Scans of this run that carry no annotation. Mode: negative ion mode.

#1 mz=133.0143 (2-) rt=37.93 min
MZ, Rel. Int. %
71.0134, 45
72.9927, 10
89.0243, 9
115.0037, 100
133.0143, 43

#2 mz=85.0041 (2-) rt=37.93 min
MZ, Rel. Int. %
57.9929, 12
60.3331, 1
67.4028, 1
70.0168, 1
74.6313, 1
79.4215, 1
85.0041, 100
88.4705, 1
89.6056, 1
92.3710, 1
98.9111, 1
102.9110, 1
103.5696, 1

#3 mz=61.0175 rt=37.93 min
MZ, Rel. Int. %
60.9880, 8
60.9925, 3
61.0176, 100

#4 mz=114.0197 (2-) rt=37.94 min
MZ, Rel. Int. %
52.0186, 17
72.0087, 3
72.9927, 23
96.0090, 100
97.2985, 3
114.0197, 12

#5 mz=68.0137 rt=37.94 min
MZ, Rel. Int. %
50.0029, 55
65.9980, 2
68.0137, 100

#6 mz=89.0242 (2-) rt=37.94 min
MZ, Rel. Int. %
54.6819, 4
58.6058, 3
59.0133, 100
60.9926, 53
65.2693, 3
72.1709, 4
74.7846, 4
75.1389, 4
84.0950, 4
89.0242, 57
91.5392, 4
91.6864, 4
106.6787, 4

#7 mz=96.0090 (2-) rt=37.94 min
MZ, Rel. Int. %
50.2642, 4
50.4271, 5
51.2975, 4
51.6524, 5
52.0187, 44
60.5074, 5
68.0137, 11
75.6515, 6
77.9693, 63
84.1072, 6
96.0091, 100
102.9802, 7
111.6527, 6

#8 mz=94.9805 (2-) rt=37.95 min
MZ, Rel. Int. %
76.9697, 100
94.9805, 56

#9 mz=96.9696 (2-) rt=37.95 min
MZ, Rel. Int. %
78.9587, 100
96.9696, 16

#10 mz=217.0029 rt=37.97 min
MZ, Rel. Int. %
59.0133, 100
174.9926, 44
217.0031, 7

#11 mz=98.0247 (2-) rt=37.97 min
MZ, Rel. Int. %
54.8579, 1
57.0274, 1
59.1444, 1
61.3312, 1
71.1721, 1
74.9237, 1
76.0776, 1
87.4975, 1
88.7280, 1
92.9467, 1
98.0247, 100
104.2861, 1
112.0565, 1
115.9659, 1

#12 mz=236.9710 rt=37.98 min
MZ, Rel. Int. %
59.0133, 100
78.9587, 4
133.9682, 12
176.9715, 4
177.9584, 6
194.9816, 33

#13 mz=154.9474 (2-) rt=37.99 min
MZ, Rel. Int. %
58.7065, 1
65.9551, 1
72.9927, 5
80.0503, 1
84.5676, 1
96.5425, 1
112.8174, 1
116.7179, 1
123.9230, 1
124.3261, 1
128.4756, 1
154.9474, 100
169.0053, 1
172.9579, 6

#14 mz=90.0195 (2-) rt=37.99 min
MZ, Rel. Int. %
56.3129, 36
60.1446, 37
60.4291, 36
61.2232, 38
61.5022, 47
63.4444, 41
73.4973, 49
73.5603, 39
84.3101, 43
90.0196, 100
93.8422, 46
106.2739, 43

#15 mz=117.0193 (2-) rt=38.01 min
MZ, Rel. Int. %
73.0291, 100
99.0087, 11
117.0194, 24

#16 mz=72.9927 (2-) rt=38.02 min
MZ, Rel. Int. %
52.1647, 1
59.3224, 1
72.9927, 100
75.3459, 1
76.8671, 1
80.7381, 1
87.0621, 1
87.6110, 1
89.8683, 1

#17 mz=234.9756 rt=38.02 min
MZ, Rel. Int. %
59.0133, 100
131.9726, 9
175.9626, 8

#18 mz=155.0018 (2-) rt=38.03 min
MZ, Rel. Int. %
51.1077, 13
59.0132, 91
60.0689, 15
61.4602, 13
63.2429, 15
72.9927, 29
73.8598, 13
75.3773, 14
85.7475, 14
87.4114, 15
150.8608, 17
158.5191, 18
162.2912, 15
172.9580, 100

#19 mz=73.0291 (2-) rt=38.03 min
MZ, Rel. Int. %
53.1033, 1
56.7550, 1
60.0937, 1
60.6198, 1
73.0291, 100
77.5518, 1
79.3124, 1

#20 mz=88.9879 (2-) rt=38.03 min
MZ, Rel. Int. %
57.4160, 3
59.0133, 100
60.9925, 56
61.9352, 4
63.5475, 3
83.5344, 4
83.6249, 4
88.9878, 47
90.7524, 5
97.4897, 5

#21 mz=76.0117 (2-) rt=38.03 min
MZ, Rel. Int. %
62.2642, 2
64.5634, 2
65.2360, 2
73.9960, 3
76.0117, 100
79.0353, 2
79.6269, 2
83.8698, 2
91.5845, 2

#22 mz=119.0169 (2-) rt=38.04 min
MZ, Rel. Int. %
60.9744, 2
73.0290, 3
75.0084, 3
75.0334, 2
76.9697, 44
94.9805, 16
99.4733, 1
101.0065, 3
119.0170, 100
121.2856, 1
137.0278, 2
139.6286, 1

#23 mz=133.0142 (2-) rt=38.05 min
MZ, Rel. Int. %
71.0134, 43
72.9927, 9
89.0242, 7
115.0037, 100
133.0143, 39

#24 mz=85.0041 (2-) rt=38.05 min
MZ, Rel. Int. %
50.5876, 1
51.4315, 1
52.7943, 1
54.3215, 1
56.6091, 1
57.9929, 13
61.4087, 1
64.4842, 1
72.6885, 1
75.6856, 1
81.9969, 1
82.2455, 2
85.0041, 100

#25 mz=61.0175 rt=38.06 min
MZ, Rel. Int. %
60.9881, 8
60.9925, 5
61.0175, 100

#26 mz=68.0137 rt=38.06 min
MZ, Rel. Int. %
50.0029, 62
65.9980, 3
68.0137, 100

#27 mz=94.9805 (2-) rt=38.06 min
MZ, Rel. Int. %
76.9697, 100
94.9805, 55

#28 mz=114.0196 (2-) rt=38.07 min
MZ, Rel. Int. %
52.0186, 19
72.0087, 3
72.9927, 25
96.0090, 100
114.0195, 13

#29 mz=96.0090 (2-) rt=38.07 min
MZ, Rel. Int. %
52.0187, 41
54.5139, 4
60.4673, 4
61.7200, 5
65.1534, 4
68.0137, 8
70.8588, 4
77.9692, 51
79.3122, 5
96.0090, 100
101.8027, 5

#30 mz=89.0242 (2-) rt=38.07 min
MZ, Rel. Int. %
59.0133, 100
60.9926, 53
66.6182, 3
67.7237, 4
68.5885, 3
71.1385, 3
85.0225, 4
85.2641, 3
89.0243, 49
90.9693, 4
94.9157, 4
98.1119, 4
105.4906, 4

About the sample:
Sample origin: Mus musculus
Instrument: Thermo Exactive Plus Orbitrap
Sample: genotype: wild type; time: 9 h; method: HILIC, negative mode; treatment: cystine starvation plus LPS; material: bone marrow-derived macrophages; chromatography: HILIC; XBridge BEH Amide (150 x 2.1mm, 2.5um)
Project: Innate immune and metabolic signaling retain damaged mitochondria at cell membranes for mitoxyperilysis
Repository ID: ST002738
